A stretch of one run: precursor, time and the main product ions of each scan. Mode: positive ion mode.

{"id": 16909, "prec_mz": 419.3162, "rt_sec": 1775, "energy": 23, "mzs": [106.027, 118.840, 260.765, 282.905, 350.892], "intensities": [538, 614, 591, 611, 999]}

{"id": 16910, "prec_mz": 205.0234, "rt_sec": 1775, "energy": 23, "mzs": [48.956, 55.991, 59.899, 71.070, 73.035, 88.978, 161.999, 205.023], "intensities": [67, 73, 70, 71, 80, 118, 80, 999]}

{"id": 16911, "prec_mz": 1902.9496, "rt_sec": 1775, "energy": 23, "mzs": [166.675, 262.232, 460.766, 516.909, 626.797, 1031.174, 1620.819], "intensities": [771, 900, 809, 971, 829, 987, 999]}

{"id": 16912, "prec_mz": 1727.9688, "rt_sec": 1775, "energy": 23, "mzs": [236.274, 260.081, 266.824, 397.024, 537.981, 660.377, 848.993, 1053.689, 1494.193, 1586.222], "intensities": [981, 755, 969, 817, 959, 921, 882, 973, 999, 875]}

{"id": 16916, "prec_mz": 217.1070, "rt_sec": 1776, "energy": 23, "mzs": [98.006, 132.022, 155.070, 167.048, 217.106], "intensities": [162, 154, 270, 161, 999]}

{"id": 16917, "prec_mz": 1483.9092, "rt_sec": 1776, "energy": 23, "mzs": [273.782, 410.199, 557.104, 563.351, 699.941, 817.684, 850.532], "intensities": [842, 832, 985, 953, 999, 945, 978]}

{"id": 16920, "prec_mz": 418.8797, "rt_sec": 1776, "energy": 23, "mzs": [54.930, 65.900, 89.104, 162.838, 190.193, 205.153, 217.133, 282.905], "intensities": [968, 886, 934, 940, 961, 999, 882, 999]}

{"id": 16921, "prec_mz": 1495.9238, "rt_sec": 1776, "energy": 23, "mzs": [202.066, 281.289, 330.967, 408.028, 434.500, 515.695, 670.579, 944.534], "intensities": [999, 693, 792, 907, 704, 687, 838, 831]}

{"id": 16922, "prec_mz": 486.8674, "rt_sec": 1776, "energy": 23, "mzs": [52.256, 77.056, 77.281, 80.312, 80.672, 83.902, 115.231, 311.607, 384.519], "intensities": [834, 910, 899, 843, 896, 872, 872, 999, 895]}

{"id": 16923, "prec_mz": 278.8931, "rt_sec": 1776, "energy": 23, "mzs": [70.946, 140.847, 178.215], "intensities": [999, 977, 938]}

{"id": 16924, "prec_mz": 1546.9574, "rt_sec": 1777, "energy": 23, "mzs": [172.184, 199.567, 262.562, 375.380, 430.715, 595.249, 612.311, 632.717, 735.188, 766.533, 982.181, 1292.857], "intensities": [784, 863, 824, 887, 979, 872, 876, 783, 820, 999, 808, 842]}

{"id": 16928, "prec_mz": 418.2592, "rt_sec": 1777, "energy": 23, "mzs": [110.966, 120.129, 166.142, 188.034, 197.763, 206.811, 207.909, 218.876, 289.090], "intensities": [765, 741, 859, 999, 880, 802, 747, 689, 745]}

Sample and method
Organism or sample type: Homo sapiens
Mass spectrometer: Thermo Orbitrap Exploris 240
Strain: HFF-hTERT fibroblasts
Time: 72 hours post infection
Material: cultured fibroblast cells
Treatment: mock infection
Sample: infection status: Uninfected
Title: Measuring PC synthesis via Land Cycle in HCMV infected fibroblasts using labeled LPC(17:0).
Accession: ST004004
